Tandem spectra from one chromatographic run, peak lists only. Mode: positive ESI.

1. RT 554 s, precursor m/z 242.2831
[116.972,8]|[151.077,4]|[155.000,6]|[161.127,5]|[163.146,6]|[179.082,8]|[183.042,9]|[195.143,6]|[198.078,5]|[198.218,7]|[206.118,14]|[211.142,9]|[220.132,7]|[242.281,100]

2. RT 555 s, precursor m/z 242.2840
[93.053,5]|[97.099,11]|[116.970,7]|[127.046,5]|[135.115,5]|[141.837,10]|[185.046,7]|[203.944,9]|[209.006,6]|[216.093,5]|[217.132,10]|[222.133,7]|[224.102,6]|[242.286,100]

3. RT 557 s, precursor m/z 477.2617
[95.084,4]|[145.030,5]|[177.054,11]|[191.106,3]|[207.066,3]|[257.075,4]|[307.110,3]|[322.215,3]|[331.215,3]|[338.151,3]|[363.172,6]|[441.299,3]|[475.302,5]|[477.260,100]

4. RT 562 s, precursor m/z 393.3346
[123.043,100]|[124.047,10]|[137.060,4]|[151.076,3]|[195.123,4]|[249.188,4]|[319.268,4]|[347.258,26]|[348.260,6]|[375.323,68]|[376.327,13]|[391.228,3]|[391.285,5]|[393.336,66]

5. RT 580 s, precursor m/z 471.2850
[121.102,4]|[146.065,3]|[171.033,3]|[184.073,3]|[205.023,5]|[229.196,4]|[361.200,3]|[363.284,4]|[468.299,3]|[468.353,6]|[469.276,3]|[469.330,9]|[469.363,8]|[471.283,100]

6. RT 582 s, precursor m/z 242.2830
[74.936,4]|[85.099,11]|[99.115,7]|[131.001,4]|[136.926,5]|[137.134,4]|[177.988,4]|[186.991,4]|[187.997,6]|[189.166,5]|[208.951,5]|[233.905,5]|[242.282,100]

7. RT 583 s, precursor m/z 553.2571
[113.113,1]|[115.965,2]|[119.084,3]|[121.093,3]|[159.100,2]|[277.210,1]|[341.307,2]|[419.183,2]|[506.400,1]|[527.998,3]|[533.288,2]|[550.321,2]|[551.409,2]|[553.256,100]

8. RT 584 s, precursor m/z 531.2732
[119.084,100]|[120.086,11]|[127.038,6]|[133.063,9]|[135.078,11]|[196.062,6]|[263.131,15]|[285.267,6]|[375.974,7]|[397.196,8]|[411.177,6]|[469.780,6]|[529.333,6]|[531.278,26]

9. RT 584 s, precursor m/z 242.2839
[136.931,3]|[142.977,3]|[157.985,3]|[163.078,3]|[187.992,3]|[192.120,4]|[215.914,3]|[218.073,3]|[223.970,3]|[225.116,3]|[226.182,3]|[228.889,2]|[239.115,4]|[242.285,100]

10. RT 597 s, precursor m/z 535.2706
[142.025,7]|[397.371,8]|[404.203,3]|[433.237,9]|[447.209,4]|[448.259,4]|[461.234,6]|[462.238,4]|[476.256,12]|[478.266,4]|[507.273,4]|[521.250,4]|[533.366,3]|[535.270,100]

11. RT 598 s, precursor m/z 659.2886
[215.180,13]|[221.143,9]|[347.253,23]|[394.090,11]|[494.345,9]|[610.490,13]|[655.451,14]|[656.460,31]|[656.515,20]|[657.373,12]|[657.423,23]|[657.475,43]|[657.524,16]|[659.291,100]

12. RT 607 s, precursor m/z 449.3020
[81.071,5]|[95.085,7]|[97.102,5]|[98.982,10]|[109.100,6]|[155.009,39]|[165.091,6]|[183.041,100]|[201.052,21]|[202.053,5]|[428.364,6]|[429.346,9]|[447.289,5]|[449.304,33]

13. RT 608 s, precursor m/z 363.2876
[82.066,10]|[98.973,10]|[168.102,22]|[248.203,10]|[293.106,10]|[320.188,12]|[329.148,12]|[343.758,10]|[359.033,10]|[360.813,10]|[361.184,10]|[361.242,16]|[361.287,21]|[363.282,100]

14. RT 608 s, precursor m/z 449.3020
[83.088,8]|[95.086,9]|[98.984,14]|[109.105,7]|[111.108,6]|[127.017,6]|[155.008,36]|[183.041,100]|[201.049,42]|[206.093,7]|[429.345,9]|[447.296,8]|[447.342,9]|[449.304,42]

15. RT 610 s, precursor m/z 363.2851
[96.086,6]|[97.104,5]|[112.956,6]|[113.034,6]|[165.159,5]|[166.985,5]|[176.140,5]|[201.130,9]|[259.111,6]|[318.290,4]|[339.221,8]|[346.312,4]|[361.273,24]|[363.288,100]

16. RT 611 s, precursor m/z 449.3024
[95.086,7]|[97.100,8]|[98.984,20]|[109.101,7]|[127.014,14]|[137.130,7]|[155.010,56]|[165.090,7]|[183.041,100]|[184.044,8]|[201.050,20]|[447.312,17]|[447.345,27]|[449.298,25]

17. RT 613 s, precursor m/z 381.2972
[142.998,7]|[157.017,8]|[174.990,18]|[185.012,11]|[189.004,25]|[199.027,9]|[203.020,18]|[339.181,27]|[341.175,8]|[357.194,52]|[358.198,12]|[359.189,13]|[379.304,13]|[381.297,100]

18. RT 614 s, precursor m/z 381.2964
[174.989,20]|[185.011,15]|[189.004,36]|[198.998,10]|[199.025,11]|[203.020,23]|[337.167,9]|[338.344,10]|[339.185,40]|[357.192,79]|[358.198,15]|[359.188,18]|[379.283,10]|[381.298,100]

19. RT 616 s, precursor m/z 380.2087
[142.999,17]|[174.989,24]|[185.009,14]|[189.003,35]|[199.025,21]|[203.018,23]|[337.163,31]|[339.178,54]|[341.173,17]|[357.192,100]|[358.191,29]|[359.189,33]|[378.303,79]|[380.209,14]

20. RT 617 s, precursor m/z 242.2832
[135.106,4]|[159.117,5]|[177.053,5]|[179.988,4]|[186.958,3]|[199.818,4]|[210.855,9]|[212.144,6]|[212.872,5]|[218.882,4]|[220.016,4]|[223.201,7]|[227.131,6]|[242.282,100]

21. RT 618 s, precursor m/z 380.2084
[174.990,27]|[176.986,8]|[185.044,10]|[189.006,40]|[199.026,17]|[203.019,11]|[209.085,12]|[213.044,11]|[339.181,72]|[341.180,16]|[357.194,100]|[358.199,19]|[359.194,25]|[378.305,46]

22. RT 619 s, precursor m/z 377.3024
[76.052,13]|[142.993,10]|[156.981,10]|[157.018,12]|[174.989,10]|[185.008,11]|[189.008,10]|[225.039,10]|[337.164,11]|[339.180,48]|[341.308,13]|[357.194,36]|[375.283,16]|[377.303,100]

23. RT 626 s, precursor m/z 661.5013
[117.092,4]|[165.089,3]|[225.162,4]|[337.233,17]|[337.274,4]|[338.242,6]|[347.248,3]|[355.261,4]|[365.261,6]|[658.397,4]|[658.457,6]|[659.430,4]|[659.478,15]|[661.503,100]

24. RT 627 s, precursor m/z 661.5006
[175.133,4]|[185.130,5]|[337.233,26]|[338.238,4]|[339.283,7]|[347.252,5]|[364.193,4]|[373.282,4]|[658.471,6]|[658.544,17]|[659.417,4]|[659.488,11]|[659.539,4]|[661.502,100]

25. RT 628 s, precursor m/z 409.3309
[85.101,84]|[99.117,65]|[113.132,33]|[151.076,89]|[163.074,46]|[165.091,69]|[177.090,88]|[179.106,38]|[191.107,51]|[251.163,30]|[307.226,32]|[321.243,38]|[391.322,34]|[409.333,100]

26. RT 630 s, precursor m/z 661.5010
[117.090,5]|[337.235,78]|[338.239,22]|[339.242,3]|[347.257,15]|[348.257,3]|[409.329,3]|[658.546,3]|[659.328,3]|[659.492,4]|[661.502,100]

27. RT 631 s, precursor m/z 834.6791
[409.330,26]|[410.333,6]|[431.312,100]|[432.316,13]

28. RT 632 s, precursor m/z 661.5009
[117.091,3]|[244.163,2]|[273.181,2]|[337.234,53]|[338.237,9]|[339.243,2]|[347.254,11]|[348.257,3]|[658.474,3]|[658.544,2]|[659.324,2]|[659.482,3]|[661.502,100]

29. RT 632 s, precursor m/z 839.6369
[409.330,3]|[431.312,100]|[432.316,27]|[433.323,6]|[839.638,14]

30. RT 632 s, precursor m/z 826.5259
[126.021,53]|[145.102,11]|[163.110,12]|[175.146,11]|[184.073,25]|[337.256,19]|[355.262,14]|[431.307,41]|[462.274,23]|[463.274,14]|[480.275,100]|[481.279,27]|[482.274,14]|[498.285,22]

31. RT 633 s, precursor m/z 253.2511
[83.087,51]|[85.099,43]|[88.076,57]|[96.087,69]|[98.983,37]|[111.105,37]|[118.962,45]|[130.999,31]|[162.969,100]|[231.144,53]|[235.234,53]|[238.260,65]|[247.958,55]

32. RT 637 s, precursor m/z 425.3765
[107.084,15]|[109.103,13]|[123.115,23]|[137.133,15]|[147.119,16]|[149.129,15]|[159.117,15]|[175.150,16]|[189.161,16]|[201.160,15]|[287.199,16]|[407.367,15]|[409.332,15]|[425.373,100]

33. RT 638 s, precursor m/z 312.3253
[97.102,6]|[109.103,9]|[158.155,6]|[159.091,6]|[185.133,7]|[205.066,8]|[256.266,27]|[270.284,8]|[274.271,6]|[279.228,9]|[289.265,6]|[310.124,7]|[310.315,9]|[312.322,100]

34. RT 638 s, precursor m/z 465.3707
[124.055,8]|[139.038,10]|[139.075,10]|[155.009,8]|[167.068,25]|[171.013,7]|[183.032,10]|[377.128,8]|[431.275,12]|[445.364,18]|[446.361,9]|[463.284,8]|[463.376,21]|[465.372,100]

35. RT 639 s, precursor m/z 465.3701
[83.084,9]|[98.983,13]|[123.042,10]|[123.118,17]|[167.070,25]|[183.047,11]|[427.357,15]|[432.282,8]|[445.369,29]|[446.372,11]|[463.247,10]|[463.279,12]|[463.370,35]|[465.372,100]

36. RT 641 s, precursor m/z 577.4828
[81.068,12]|[95.085,9]|[119.085,7]|[133.101,8]|[139.150,16]|[186.075,8]|[203.179,8]|[204.086,9]|[395.363,8]|[401.329,9]|[560.495,8]|[575.402,10]|[575.457,9]|[577.485,100]

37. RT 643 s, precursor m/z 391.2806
[81.069,6]|[141.070,6]|[176.066,6]|[176.964,8]|[209.155,6]|[236.992,13]|[238.978,10]|[278.013,7]|[306.885,6]|[307.319,6]|[349.757,6]|[384.356,8]|[389.251,10]|[391.278,100]

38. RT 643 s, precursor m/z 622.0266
[119.089,13]|[289.944,13]|[322.230,6]|[351.957,6]|[411.977,7]|[540.006,7]|[601.477,7]|[619.369,24]|[619.436,10]|[619.475,15]|[620.419,12]|[620.464,11]|[620.520,14]|[622.027,100]

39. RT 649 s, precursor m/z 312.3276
[88.074,18]|[94.073,10]|[106.114,7]|[112.113,10]|[129.067,18]|[133.100,8]|[171.013,7]|[175.142,6]|[235.211,8]|[270.279,11]|[279.164,8]|[310.252,7]|[310.306,35]|[312.326,100]

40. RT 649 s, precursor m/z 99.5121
[88.004,21]|[90.524,9]|[92.302,17]|[96.724,11]|[97.009,66]|[99.512,100]

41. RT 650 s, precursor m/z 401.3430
[81.069,18]|[147.089,14]|[157.099,12]|[161.128,10]|[187.145,12]|[209.135,11]|[278.017,20]|[316.661,12]|[381.346,18]|[383.342,16]|[399.229,13]|[399.281,10]|[399.361,19]|[401.340,100]

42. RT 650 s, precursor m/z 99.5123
[88.019,5]|[97.011,100]|[98.007,44]|[99.513,90]

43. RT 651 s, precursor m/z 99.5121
[88.006,20]|[89.000,15]|[91.028,14]|[92.949,19]|[96.938,10]|[97.009,100]

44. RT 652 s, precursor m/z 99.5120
[74.937,91]|[88.002,43]|[89.001,57]|[94.943,34]|[97.014,100]

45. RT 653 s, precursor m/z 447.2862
[149.130,4]|[155.010,5]|[164.086,4]|[165.091,28]|[183.041,10]|[188.043,6]|[191.105,5]|[427.354,29]|[428.360,29]|[429.366,10]|[445.251,6]|[445.341,4]|[445.361,4]|[447.286,100]

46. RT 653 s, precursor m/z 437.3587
[125.057,7]|[153.053,100]|[154.058,10]|[175.142,4]|[183.042,5]|[355.217,3]|[383.016,4]|[419.350,69]|[420.357,13]|[435.263,4]|[435.313,5]

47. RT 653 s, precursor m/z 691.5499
[159.116,16]|[186.129,20]|[187.141,14]|[265.246,15]|[283.262,23]|[284.271,14]|[337.254,31]|[355.261,100]|[356.265,37]|[373.273,91]|[374.277,17]|[391.284,20]|[689.501,36]|[691.544,24]

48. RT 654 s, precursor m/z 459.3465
[81.069,4]|[95.083,4]|[133.100,7]|[145.103,6]|[181.079,4]|[203.180,4]|[285.240,9]|[373.263,6]|[398.354,5]|[441.343,6]|[441.425,4]|[457.286,4]|[457.331,6]|[459.340,100]

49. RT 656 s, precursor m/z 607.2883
[177.052,4]|[432.171,2]|[445.193,2]|[447.215,4]|[459.216,4]|[460.226,10]|[461.233,6]|[505.225,4]|[547.270,20]|[548.272,8]|[605.390,3]|[605.438,4]|[605.512,3]|[607.290,100]

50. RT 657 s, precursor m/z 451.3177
[81.073,4]|[97.100,3]|[98.983,12]|[111.115,3]|[125.130,4]|[153.156,3]|[155.009,52]|[166.091,5]|[167.174,3]|[183.041,100]|[184.043,6]|[245.121,3]|[325.307,5]|[449.337,16]

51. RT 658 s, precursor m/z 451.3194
[83.083,4]|[97.099,5]|[98.985,8]|[111.118,4]|[123.115,4]|[127.015,5]|[155.009,57]|[165.089,5]|[183.041,100]|[184.047,5]|[325.312,5]|[448.310,4]|[449.307,10]|[449.341,7]

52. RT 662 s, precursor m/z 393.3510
[83.086,91]|[139.149,39]|[140.151,18]|[142.076,16]|[163.140,16]|[213.163,26]|[263.202,48]|[295.239,13]|[309.252,17]|[347.260,16]|[348.255,16]|[391.211,14]|[391.312,100]|[393.345,97]

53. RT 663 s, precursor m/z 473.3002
[191.185,2]|[205.024,3]|[228.135,4]|[258.192,3]|[320.703,3]|[363.179,3]|[429.374,5]|[470.340,3]|[470.396,6]|[471.293,5]|[471.319,5]|[471.351,7]|[471.406,2]|[473.299,100]

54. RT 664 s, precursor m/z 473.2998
[148.997,5]|[155.011,6]|[205.022,5]|[258.188,10]|[259.178,5]|[365.306,5]|[411.366,4]|[453.320,3]|[470.329,7]|[470.426,4]|[471.291,9]|[471.328,21]|[471.446,4]|[473.301,100]

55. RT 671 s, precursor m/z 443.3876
[83.086,63]|[121.099,65]|[123.115,100]|[133.101,57]|[135.116,71]|[137.132,56]|[161.134,71]|[165.092,65]|[187.034,74]|[203.178,72]|[387.365,62]|[425.375,80]|[429.369,67]|[441.369,78]

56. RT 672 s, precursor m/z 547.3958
[137.057,4]|[197.068,3]|[325.032,2]|[417.377,4]|[421.327,35]|[422.336,15]|[423.331,3]|[528.403,2]|[537.013,2]|[544.311,2]|[544.361,4]|[544.414,3]|[545.364,6]|[547.395,100]

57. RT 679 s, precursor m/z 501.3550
[83.088,9]|[123.116,8]|[210.219,9]|[228.234,16]|[238.244,6]|[284.297,8]|[375.283,16]|[376.286,11]|[482.454,20]|[498.366,8]|[498.390,7]|[499.314,25]|[499.373,11]|[501.352,100]

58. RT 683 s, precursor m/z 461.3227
[109.104,6]|[123.046,9]|[137.057,3]|[149.060,3]|[165.091,4]|[177.091,3]|[219.051,3]|[219.122,4]|[389.343,4]|[417.336,30]|[418.342,9]|[445.367,3]|[459.339,3]|[461.323,100]

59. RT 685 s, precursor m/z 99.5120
[88.005,12]|[96.009,25]|[97.009,100]|[98.005,16]

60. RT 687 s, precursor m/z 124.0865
[101.947,4]|[124.087,100]

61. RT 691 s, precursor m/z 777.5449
[126.021,13]|[159.115,8]|[184.071,14]|[349.274,7]|[350.279,7]|[365.266,15]|[366.277,7]|[435.269,32]|[480.282,17]|[481.288,7]|[693.995,10]|[774.575,7]|[775.524,8]|[777.547,100]

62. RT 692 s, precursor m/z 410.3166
[81.070,5]|[97.100,7]|[109.102,6]|[135.119,6]|[149.131,7]|[150.067,11]|[151.074,63]|[152.082,14]|[189.089,12]|[191.105,25]|[191.179,5]|[203.177,9]|[273.181,5]|[410.318,100]

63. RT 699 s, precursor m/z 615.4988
[109.103,12]|[121.103,10]|[135.117,11]|[198.091,11]|[332.181,13]|[335.221,13]|[335.256,17]|[347.254,14]|[612.394,24]|[612.441,12]|[612.473,11]|[613.376,11]|[613.438,20]|[615.490,100]

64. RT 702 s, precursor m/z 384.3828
[150.104,10]|[175.112,10]|[181.048,12]|[197.064,10]|[247.153,9]|[275.097,8]|[279.025,10]|[282.271,11]|[306.022,9]|[338.348,12]|[366.322,9]|[367.344,21]|[382.270,9]|[384.387,100]

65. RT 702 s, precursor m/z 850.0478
[123.102,6]|[184.071,23]|[374.253,6]|[419.320,6]|[469.340,7]|[500.306,8]|[501.352,6]|[675.982,10]|[807.911,7]|[808.001,100]|[809.011,21]|[846.570,10]|[847.586,17]|[850.050,34]

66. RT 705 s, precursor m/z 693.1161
[225.042,3]|[282.275,2]|[344.975,3]|[402.980,2]|[420.991,3]|[507.090,3]|[552.534,15]|[553.541,5]|[655.134,2]|[656.127,4]|[690.169,2]|[691.468,5]|[691.544,2]|[693.117,100]

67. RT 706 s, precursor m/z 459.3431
[85.069,2]|[135.115,7]|[147.110,2]|[148.998,3]|[161.128,3]|[186.096,2]|[269.137,2]|[286.244,2]|[392.026,3]|[399.211,2]|[456.382,2]|[456.438,3]|[457.331,19]|[459.340,100]

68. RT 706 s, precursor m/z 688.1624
[223.066,39]|[225.043,69]|[299.059,50]|[359.026,44]|[400.985,45]|[415.037,39]|[418.998,77]|[505.088,44]|[506.080,41]|[653.120,55]|[654.118,39]|[685.496,100]|[686.513,43]|[688.165,50]

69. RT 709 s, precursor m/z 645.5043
[95.084,3]|[321.240,27]|[322.242,6]|[347.198,4]|[347.255,100]|[348.257,21]|[365.271,5]|[507.425,4]|[624.459,4]|[626.522,4]|[641.927,3]|[642.468,13]|[643.489,24]|[645.508,96]

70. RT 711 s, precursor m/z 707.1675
[87.044,18]|[175.131,7]|[184.077,9]|[299.062,13]|[355.073,12]|[356.068,12]|[360.027,7]|[361.028,7]|[371.108,7]|[373.101,9]|[447.117,9]|[705.464,8]|[705.521,7]|[707.166,100]

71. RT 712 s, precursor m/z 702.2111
[87.044,23]|[223.062,65]|[225.041,52]|[285.007,27]|[299.062,75]|[300.060,25]|[355.068,82]|[356.068,21]|[359.025,28]|[371.100,100]|[445.123,43]|[559.473,21]|[698.456,28]|[698.950,26]

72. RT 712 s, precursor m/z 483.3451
[95.084,4]|[153.057,3]|[187.154,3]|[203.176,5]|[217.050,8]|[243.064,5]|[250.193,3]|[313.272,7]|[439.339,4]|[441.295,7]|[465.316,3]|[468.327,7]|[481.371,7]|[483.343,100]

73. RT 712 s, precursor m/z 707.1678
[87.044,4]|[223.062,6]|[297.081,5]|[299.060,7]|[355.069,7]|[357.065,7]|[361.033,5]|[371.102,9]|[372.101,5]|[373.099,14]|[431.091,5]|[446.117,5]|[705.506,6]|[707.167,100]

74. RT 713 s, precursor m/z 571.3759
[173.088,8]|[264.271,12]|[299.132,9]|[365.169,9]|[391.184,10]|[433.234,16]|[434.237,12]|[503.314,20]|[554.500,9]|[568.560,10]|[568.588,11]|[569.416,12]|[569.564,10]|[571.376,100]

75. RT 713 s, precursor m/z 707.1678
[87.043,8]|[117.088,8]|[184.070,14]|[223.062,16]|[233.176,11]|[285.247,10]|[357.064,9]|[371.101,10]|[372.101,12]|[373.097,8]|[447.127,10]|[704.494,12]|[705.523,10]|[707.164,100]

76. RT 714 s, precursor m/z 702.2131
[225.044,32]|[297.084,48]|[299.061,69]|[300.056,38]|[355.068,60]|[356.069,33]|[371.100,100]|[372.102,56]|[373.098,26]|[445.122,27]|[559.473,26]|[698.444,41]|[698.958,48]|[699.489,45]

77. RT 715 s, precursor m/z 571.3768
[264.272,12]|[277.216,10]|[282.273,18]|[300.289,10]|[365.172,12]|[379.201,10]|[433.234,17]|[527.415,17]|[568.324,11]|[568.407,13]|[568.566,12]|[569.388,17]|[569.440,16]|[571.373,100]

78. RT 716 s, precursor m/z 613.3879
[81.071,4]|[145.062,4]|[149.134,2]|[237.218,3]|[238.227,3]|[294.246,3]|[297.191,2]|[315.196,4]|[381.274,3]|[425.400,2]|[571.376,3]|[611.347,2]|[611.393,4]|[613.390,100]

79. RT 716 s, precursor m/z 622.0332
[243.034,7]|[287.946,6]|[299.189,9]|[481.406,6]|[576.444,7]|[618.404,7]|[618.502,8]|[619.372,21]|[619.444,20]|[619.499,23]|[620.372,8]|[620.414,7]|[620.522,17]|[622.028,100]

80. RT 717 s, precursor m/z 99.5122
[88.003,33]|[97.009,100]|[97.925,14]|[99.513,94]

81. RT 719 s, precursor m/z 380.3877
[88.112,4]|[115.964,4]|[121.061,5]|[144.082,5]|[152.980,5]|[170.150,4]|[191.144,5]|[191.180,4]|[212.179,4]|[321.317,4]|[337.190,5]|[371.269,5]|[378.355,9]|[380.391,100]

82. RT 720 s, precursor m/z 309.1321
[81.069,16]|[159.142,8]|[233.167,12]|[255.129,8]|[257.042,6]|[265.092,5]|[289.253,6]|[291.259,11]|[306.875,12]|[309.128,100]

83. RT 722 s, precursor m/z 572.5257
[264.266,61]|[265.270,16]|[282.283,22]|[300.286,22]|[506.498,14]|[536.513,40]|[537.522,14]|[554.523,52]|[555.445,15]|[555.518,37]|[569.348,13]|[569.403,27]|[569.572,13]|[572.528,100]

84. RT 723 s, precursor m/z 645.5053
[115.962,5]|[117.956,4]|[231.940,6]|[233.939,5]|[236.944,8]|[254.956,8]|[349.301,3]|[365.258,5]|[509.431,4]|[509.465,4]|[523.239,3]|[642.468,14]|[643.488,39]|[645.508,100]

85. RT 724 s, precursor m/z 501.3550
[108.018,5]|[109.023,5]|[121.102,4]|[150.027,4]|[216.140,6]|[217.144,5]|[237.097,4]|[276.201,3]|[375.334,8]|[467.305,3]|[483.348,5]|[499.315,6]|[499.385,4]|[501.352,100]

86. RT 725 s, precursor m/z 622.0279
[177.052,7]|[327.290,11]|[337.233,7]|[393.977,7]|[540.007,19]|[585.475,8]|[605.512,9]|[618.415,6]|[618.506,14]|[619.362,21]|[619.497,16]|[620.484,7]|[620.527,17]|[622.031,100]

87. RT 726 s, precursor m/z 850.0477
[87.054,8]|[175.147,8]|[184.079,10]|[331.187,8]|[451.949,8]|[675.981,20]|[765.505,8]|[807.920,12]|[808.003,100]|[809.005,22]|[846.584,14]|[847.574,9]|[847.703,8]|[850.050,38]

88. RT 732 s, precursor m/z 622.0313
[219.068,5]|[233.182,7]|[303.231,6]|[618.507,10]|[619.119,16]|[619.301,5]|[619.369,22]|[619.438,12]|[619.517,41]|[619.574,6]|[620.367,15]|[620.433,7]|[620.522,21]|[622.029,100]

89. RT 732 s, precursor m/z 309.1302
[81.069,7]|[93.068,10]|[123.115,10]|[173.128,9]|[191.004,14]|[223.062,11]|[234.161,8]|[239.922,14]|[265.113,10]|[270.274,7]|[291.199,10]|[307.252,10]|[307.325,7]|[309.126,100]

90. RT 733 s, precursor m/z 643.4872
[115.964,10]|[213.932,8]|[231.943,9]|[254.955,8]|[279.190,6]|[363.252,8]|[564.278,6]|[579.100,6]|[640.404,22]|[640.913,12]|[641.421,13]|[641.474,53]|[641.521,15]|[643.489,100]

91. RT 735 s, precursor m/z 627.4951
[106.048,10]|[223.203,11]|[251.235,7]|[280.227,12]|[294.243,25]|[308.258,30]|[399.284,8]|[522.460,13]|[609.483,28]|[610.490,11]|[624.467,13]|[625.385,8]|[625.482,74]|[627.491,100]

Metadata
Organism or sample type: Mus musculus
MS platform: maXis
Treatment: saline, Streptococcus
Material: feces
Project: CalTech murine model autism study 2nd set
